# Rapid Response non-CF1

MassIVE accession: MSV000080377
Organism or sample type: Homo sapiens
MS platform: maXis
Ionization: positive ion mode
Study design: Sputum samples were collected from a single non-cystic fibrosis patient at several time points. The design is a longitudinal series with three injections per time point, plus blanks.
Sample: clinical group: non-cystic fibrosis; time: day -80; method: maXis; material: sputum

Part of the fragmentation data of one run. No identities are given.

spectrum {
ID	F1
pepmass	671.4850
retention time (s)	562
165.026=156
184.074=293
233.153=151
245.229=154
280.147=164
306.349=172
311.152=184
311.258=467
360.173=154
375.248=156
532.378=204
534.524=169
669.462=217
671.485=999
}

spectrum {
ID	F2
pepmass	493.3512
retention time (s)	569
95.083=376
97.024=360
109.098=365
117.057=344
184.078=322
193.122=317
239.232=403
239.241=306
239.250=344
242.289=344
332.321=338
405.212=328
423.269=478
493.347=999
}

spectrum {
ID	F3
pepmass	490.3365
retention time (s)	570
81.063=496
96.086=451
123.077=422
141.090=437
152.919=414
215.096=422
215.127=674
218.144=474
239.234=999
315.286=540
363.167=681
366.143=451
383.281=437
390.208=444
}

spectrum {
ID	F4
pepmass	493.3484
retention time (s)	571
85.100=170
86.093=151
112.997=225
124.999=185
133.100=151
165.095=154
169.028=159
257.251=162
298.234=180
417.184=185
437.162=215
451.378=199
455.340=175
493.350=999
}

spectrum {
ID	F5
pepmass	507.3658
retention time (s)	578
97.100=159
101.073=168
104.019=144
121.045=159
138.987=161
147.086=148
195.095=360
251.126=141
254.245=236
313.273=239
322.827=139
333.188=144
361.245=130
507.364=999
}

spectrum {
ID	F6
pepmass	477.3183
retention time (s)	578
95.048=114
137.007=143
144.088=114
153.054=805
154.054=335
197.201=104
198.073=114
223.128=106
235.057=121
261.108=110
365.191=480
440.360=106
475.306=116
477.318=999
}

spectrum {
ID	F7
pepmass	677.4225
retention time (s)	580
150.166=250
279.089=237
298.097=296
311.261=373
505.280=570
507.374=240
551.328=579
607.392=564
617.407=561
618.406=447
663.452=620
674.456=534
675.451=419
677.423=999
}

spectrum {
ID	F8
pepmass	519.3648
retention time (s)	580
60.953=71
113.004=81
175.111=78
207.097=97
208.101=133
209.077=69
229.152=73
254.247=106
263.122=145
311.289=92
313.271=76
405.264=81
517.352=214
519.368=999
}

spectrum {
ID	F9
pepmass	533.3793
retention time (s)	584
83.082=84
109.098=83
111.037=77
122.104=100
156.062=76
192.167=83
195.100=310
227.122=91
284.167=81
332.205=93
339.288=95
413.331=84
531.372=102
533.383=999
}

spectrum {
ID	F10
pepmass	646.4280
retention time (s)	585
81.067=145
87.042=143
221.152=161
223.092=224
270.961=143
280.156=147
534.315=143
584.378=303
586.395=250
589.381=149
643.523=507
644.404=390
644.529=290
646.425=999
}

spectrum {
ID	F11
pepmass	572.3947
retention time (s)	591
147.109=130
202.121=310
220.132=232
230.114=125
248.127=592
249.129=132
266.139=756
281.176=165
317.170=262
400.246=504
460.268=387
461.270=171
467.408=129
572.395=999
}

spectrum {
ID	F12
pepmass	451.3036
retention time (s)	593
84.085=75
84.992=70
95.087=63
99.075=64
111.051=64
182.160=74
185.043=102
198.079=68
240.230=85
249.003=75
271.277=91
379.280=160
413.263=95
451.303=999
}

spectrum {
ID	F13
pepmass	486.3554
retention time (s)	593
117.052=85
162.067=93
165.128=100
185.075=92
223.113=159
254.247=100
262.109=130
263.104=101
273.295=90
374.226=541
375.235=166
399.224=85
399.792=89
486.355=999
}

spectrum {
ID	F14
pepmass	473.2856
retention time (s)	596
116.990=187
125.094=159
135.004=159
179.067=176
224.989=162
227.162=182
229.276=167
305.154=167
329.241=999
329.285=233
401.267=925
402.265=324
403.267=165
471.330=360
}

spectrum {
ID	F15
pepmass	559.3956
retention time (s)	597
147.050=140
184.135=194
189.143=158
209.097=166
221.115=245
237.117=145
257.162=296
313.214=168
325.257=194
335.223=163
341.300=148
449.265=155
490.264=143
559.398=999
}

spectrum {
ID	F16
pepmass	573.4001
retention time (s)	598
80.945=511
119.050=534
133.087=511
157.067=519
175.118=534
181.048=580
220.142=808
248.128=671
266.134=991
304.151=495
460.270=739
461.292=801
512.373=999
573.401=747
}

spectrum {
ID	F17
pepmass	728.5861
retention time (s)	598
87.045=86
118.050=82
124.999=106
133.085=229
146.978=156
184.073=999
223.874=83
320.279=83
337.270=181
339.286=250
361.276=87
392.294=96
589.556=96
668.490=140
}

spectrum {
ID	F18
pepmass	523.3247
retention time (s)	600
87.046=24
169.810=26
191.804=31
250.260=24
254.246=155
255.250=56
256.251=34
421.952=23
451.298=205
451.400=23
452.304=88
453.310=52
520.399=57
523.324=999
}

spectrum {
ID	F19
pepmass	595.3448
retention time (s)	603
89.058=55
111.118=58
134.070=58
142.937=872
144.934=102
310.314=210
311.308=79
327.205=90
398.399=56
523.321=366
524.329=342
525.329=118
592.386=62
595.344=999
}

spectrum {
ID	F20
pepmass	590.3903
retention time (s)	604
85.102=204
104.106=201
123.114=408
142.936=903
145.047=454
193.046=317
217.069=326
222.221=179
249.254=211
267.268=999
267.300=228
268.269=599
310.313=290
588.541=187
}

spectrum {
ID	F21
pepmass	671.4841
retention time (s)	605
101.069=236
200.119=157
237.078=183
239.094=226
264.268=309
279.086=210
311.259=177
337.163=149
339.289=167
369.348=287
484.371=149
617.521=173
669.467=228
671.486=999
}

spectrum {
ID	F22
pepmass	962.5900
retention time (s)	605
159.112=184
193.142=194
195.105=184
335.257=201
337.270=267
338.276=222
365.916=198
378.200=194
408.184=305
616.509=232
767.563=208
798.265=184
861.568=198
962.592=999
}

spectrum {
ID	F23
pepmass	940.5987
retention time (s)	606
415.172=131
416.182=101
417.177=100
471.238=140
527.305=150
528.311=135
638.306=139
639.306=169
677.362=112
693.363=103
694.370=130
695.366=105
751.438=123
940.600=999
}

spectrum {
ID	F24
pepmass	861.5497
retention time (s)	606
415.178=999
416.180=230
471.236=897
472.243=208
527.298=767
528.301=646
563.227=470
564.228=159
581.236=458
583.366=149
620.298=132
675.353=252
731.416=145
861.548=179
}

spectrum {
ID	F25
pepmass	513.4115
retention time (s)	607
89.053=79
133.093=69
142.934=112
163.111=72
251.163=67
268.268=142
268.294=76
268.978=75
269.281=79
270.261=87
272.255=67
307.115=66
495.351=68
513.412=999
}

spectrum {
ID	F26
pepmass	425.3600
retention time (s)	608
93.070=122
95.083=142
121.100=108
155.004=110
163.144=110
203.102=103
209.094=138
255.170=142
272.987=117
313.132=115
351.250=108
383.405=87
423.259=135
425.359=999
}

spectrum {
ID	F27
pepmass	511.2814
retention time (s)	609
91.060=222
133.082=244
142.936=999
144.936=228
153.050=187
160.952=219
177.114=184
254.242=184
263.132=174
268.265=178
336.794=197
379.794=266
412.100=187
438.356=190
}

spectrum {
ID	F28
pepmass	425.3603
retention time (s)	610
101.057=84
107.084=66
131.951=48
165.087=46
181.091=54
185.129=47
191.099=46
193.155=45
264.272=56
265.184=41
284.154=49
312.099=83
347.030=89
425.361=999
}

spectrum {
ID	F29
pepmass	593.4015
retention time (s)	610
124.996=142
142.936=999
167.073=134
195.061=158
211.056=185
213.075=407
305.173=138
310.308=345
479.261=138
480.265=160
524.324=136
533.377=144
591.386=765
593.401=814
}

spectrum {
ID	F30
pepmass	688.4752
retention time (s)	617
205.083=231
233.080=206
251.092=999
252.091=184
269.102=955
270.104=326
306.144=188
325.164=218
368.172=163
628.451=170
631.417=276
685.455=177
686.457=252
688.475=968
}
